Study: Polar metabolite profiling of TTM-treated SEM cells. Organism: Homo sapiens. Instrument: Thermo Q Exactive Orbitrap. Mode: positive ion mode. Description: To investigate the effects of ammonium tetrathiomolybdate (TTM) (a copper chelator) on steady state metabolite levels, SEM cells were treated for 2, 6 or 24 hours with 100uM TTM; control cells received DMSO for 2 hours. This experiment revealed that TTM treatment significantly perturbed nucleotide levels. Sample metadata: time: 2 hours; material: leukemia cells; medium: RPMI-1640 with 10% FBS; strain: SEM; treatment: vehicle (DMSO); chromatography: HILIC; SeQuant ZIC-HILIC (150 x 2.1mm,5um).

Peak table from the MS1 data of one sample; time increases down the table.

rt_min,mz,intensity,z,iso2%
8.26,230.141,2.5e5,-,-
8.26,230.086,2.2e5,-,-
8.26,283.122,2.2e5,-,-
8.26,290.135,2.1e5,-,-
8.27,213.059,6.2e5,-,-
8.27,147.041,5.1e5,-,-
8.27,345.081,5.1e5,-,-
8.27,253.083,3.1e5,-,-
8.27,378.140,2.1e5,-,-
8.27,158.045,1.7e5,-,-
8.29,275.124,5.3e5,-,-
8.29,315.081,4.1e5,-,-
8.29,305.088,3.1e5,-,-
8.29,212.104,2.5e5,-,-
8.29,331.045,2.2e5,-,-
8.29,430.137,2.0e5,-,-
8.29,112.095,1.9e5,-,-
8.29,254.088,1.9e5,-,-
8.31,265.112,4.0e5,-,-
8.31,98.097,2.4e5,-,-
8.31,148.097,2.4e5,-,-
8.31,240.051,1.7e5,-,-
8.33,117.114,8.7e5,-,-
8.33,444.058,8.0e5,-,-
8.33,336.054,7.1e5,-,-
8.33,499.059,6.5e5,-,-
8.33,719.060,5.8e5,-,-
8.33,497.062,5.8e5,-,-
8.33,321.130,5.1e5,-,-
8.33,501.056,4.8e5,-,-
8.33,219.109,4.7e5,-,-
8.33,177.044,4.6e5,-,-
8.33,219.089,4.2e5,-,-
8.33,391.054,3.8e5,-,-
8.33,393.052,3.5e5,-,-
8.33,442.061,3.1e5,-,-
8.33,283.051,2.6e5,-,-
8.33,247.141,2.6e5,-,-
8.33,124.064,2.5e5,-,-
8.33,159.150,2.4e5,-,-
8.33,346.125,2.1e5,-,-
8.35,340.125,6.7e5,-,-
8.35,448.052,5.3e5,-,-
8.35,179.041,5.2e5,-,-
8.35,285.048,4.5e5,-,-
8.35,318.082,3.7e5,-,-
8.35,325.032,3.3e5,-,-
8.35,266.124,2.6e5,-,-
8.35,285.061,2.5e5,-,-
8.35,95.061,2.2e5,-,-
8.35,281.077,1.9e5,-,-
8.35,144.175,1.9e5,-,-
8.35,286.056,1.9e5,-,-
8.37,153.091,6.0e5,-,-
8.37,354.084,3.4e5,-,-
8.37,137.071,2.9e5,-,-
8.37,363.122,2.8e5,-,-
8.37,368.156,2.4e5,-,-
8.37,433.097,2.2e5,-,-
8.37,260.125,1.8e5,-,-
8.39,331.114,4.8e5,-,-
8.39,326.126,3.7e5,-,-
8.39,323.118,2.1e5,-,-
8.39,330.130,1.8e5,-,-
8.41,324.130,8.1e5,-,-
8.41,403.086,4.0e5,-,-
8.41,446.131,2.9e5,-,-
8.45,287.088,8.0e5,-,-
8.45,421.337,2.2e5,-,-
8.45,230.103,1.6e5,-,-
8.47,566.001,6.9e5,1,-
8.47,263.124,4.7e5,-,-
8.47,228.051,4.6e5,-,-
8.47,398.131,2.9e5,-,-
8.47,189.051,2.3e5,-,-
8.47,328.115,1.6e5,-,-
8.47,314.135,1.5e5,-,-
8.47,296.133,1.4e5,-,-
8.49,144.139,2.6e5,-,-
8.49,332.147,2.2e5,-,-
8.50,288.071,4.4e5,-,-
8.50,394.136,4.3e5,-,-
8.50,292.115,4.3e5,-,-
8.50,371.109,3.6e5,-,-
8.50,216.099,2.8e5,-,-
8.50,114.111,1.7e5,-,-
8.50,449.339,1.7e5,-,-
8.50,155.088,1.5e5,-,-
8.52,310.114,7.9e5,-,-
8.52,193.083,3.0e5,-,-
8.52,118.123,2.6e5,-,-
8.52,414.126,2.5e5,-,-
8.52,305.107,2.4e5,-,-
8.52,293.107,2.1e5,-,-
8.52,285.072,1.7e5,-,-
8.52,313.144,1.6e5,-,-
8.54,366.133,2.5e5,-,-
8.54,271.130,1.7e5,-,-
8.56,375.200,1.4e5,-,-
8.58,499.218,6.2e5,-,-
